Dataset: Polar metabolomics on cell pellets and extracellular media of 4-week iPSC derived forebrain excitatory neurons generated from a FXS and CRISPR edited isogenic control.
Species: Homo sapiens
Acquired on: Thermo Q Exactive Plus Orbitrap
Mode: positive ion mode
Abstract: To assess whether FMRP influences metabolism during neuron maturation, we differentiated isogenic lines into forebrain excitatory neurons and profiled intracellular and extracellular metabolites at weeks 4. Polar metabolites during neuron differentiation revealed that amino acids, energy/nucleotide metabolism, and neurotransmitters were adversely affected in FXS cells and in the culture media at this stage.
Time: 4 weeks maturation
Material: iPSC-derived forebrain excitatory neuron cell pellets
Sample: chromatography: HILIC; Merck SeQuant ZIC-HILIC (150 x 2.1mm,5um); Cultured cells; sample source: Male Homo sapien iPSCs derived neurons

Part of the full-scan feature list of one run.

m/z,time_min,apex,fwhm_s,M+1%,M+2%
115.070,11.41,4.1e4,19,-,-
225.196,11.41,3.5e4,23,-,-
168.066,11.44,5.0e4,64,-,-
127.123,11.44,4.6e4,65,-,-
212.128,11.44,4.2e4,15,-,-
200.237,11.44,3.7e4,42,-,-
186.149,11.44,3.5e4,35,-,-
70.066,11.46,6.1e5,231,-,-
369.250,11.46,2.8e5,17,25,-
424.102,11.46,7.7e4,13,-,-
311.269,11.46,5.1e4,109,-,-
254.175,11.46,4.4e4,35,-,-
151.035,11.46,3.3e4,38,-,-
113.112,11.46,3.3e4,17,-,-
354.206,11.48,6.6e4,13,-,-
187.108,11.48,5.7e4,174,-,-
240.143,11.48,3.6e4,19,-,-
275.038,11.48,3.5e4,12,-,-
182.024,11.48,3.3e4,15,-,-
115.087,11.51,8.0e5,13,6,-
144.982,11.51,7.6e5,33,-,-
177.087,11.51,9.0e4,16,-,-
177.061,11.51,6.1e4,16,-,-
214.217,11.51,3.2e4,12,-,-
88.073,11.53,5.2e4,16,-,-
116.067,11.53,4.6e4,16,-,-
137.107,11.53,4.6e4,54,-,-
171.077,11.53,4.1e4,32,-,-
180.138,11.53,3.8e4,31,-,-
113.104,11.53,3.8e4,25,-,-
182.118,11.53,3.6e4,7,-,-
214.253,11.53,3.6e4,17,-,-
126.103,11.53,3.3e4,16,-,-
197.009,11.53,3.1e4,15,-,-
106.053,11.56,6.7e4,51,-,-
136.112,11.56,4.8e4,23,-,-
145.934,11.56,4.6e4,51,-,-
192.175,11.56,4.1e4,15,-,-
163.087,11.56,3.5e4,17,-,-
230.175,11.56,3.3e4,12,-,-
153.091,11.56,3.1e4,16,-,-
165.071,11.58,5.6e4,126,-,-
192.138,11.58,5.6e4,70,-,-
204.008,11.58,5.1e4,55,-,-
117.091,11.58,4.8e4,38,-,-
123.067,11.58,4.7e4,41,-,-
235.181,11.58,4.0e4,13,-,-
114.105,11.58,3.8e4,17,-,-
357.250,11.61,5.6e5,22,20,-
179.129,11.61,2.3e5,17,25,-
261.952,11.61,5.3e4,55,-,-
171.138,11.61,3.8e4,12,-,-
164.107,11.61,3.7e4,22,-,-
340.268,11.61,3.7e4,17,-,-
183.113,11.61,3.6e4,29,-,-
226.180,11.63,3.4e4,7,-,-
244.903,11.63,3.3e4,12,-,-
170.081,11.63,3.2e4,16,-,-
197.092,11.65,4.3e4,12,-,-
200.201,11.65,3.7e4,16,-,-
185.184,11.65,3.6e4,17,-,-
99.067,11.65,3.1e4,16,-,-
167.118,11.68,5.6e4,63,-,-
76.040,11.68,4.1e4,39,-,-
189.135,11.70,3.1e5,17,-,-
88.079,11.70,4.7e4,7,-,-
115.051,11.70,3.9e4,31,-,-
74.095,11.73,5.8e4,35,-,-
107.071,11.73,3.8e4,16,-,-
202.922,11.73,3.7e4,23,-,-
105.034,11.73,3.6e4,10,-,-
179.118,11.75,3.7e4,23,-,-
123.117,11.75,3.4e4,15,-,-
158.986,11.75,3.0e4,10,-,-
142.142,11.77,4.1e4,15,-,-
211.108,11.77,4.0e4,16,-,-
183.102,11.77,3.4e4,15,-,-
161.129,11.80,2.0e5,20,-,-
186.113,11.80,5.4e4,138,-,-
164.092,11.80,3.8e4,54,-,-
225.196,11.80,3.3e4,10,-,-
196.170,11.82,3.3e4,15,-,-
243.158,11.85,1.5e5,19,-,-
234.149,11.85,3.8e4,13,-,-
172.112,11.87,4.8e4,29,-,-
115.070,11.87,4.0e4,16,-,-
365.207,11.87,3.9e4,28,-,-
226.180,11.87,3.8e4,12,-,-
128.954,11.90,5.3e5,51,-,-
164.930,11.90,4.7e5,89,-,-
220.925,11.90,2.3e5,91,-,-
523.998,11.90,1.1e5,25,-,-
228.171,11.90,6.6e4,25,-,-
152.107,11.90,6.2e4,145,-,-
102.067,11.90,5.1e4,47,-,-
182.024,11.90,4.6e4,16,-,-
204.008,11.90,4.4e4,12,-,-
160.181,11.90,4.3e4,51,-,-
153.091,11.90,3.6e4,16,-,-
167.090,11.90,3.4e4,9,-,-
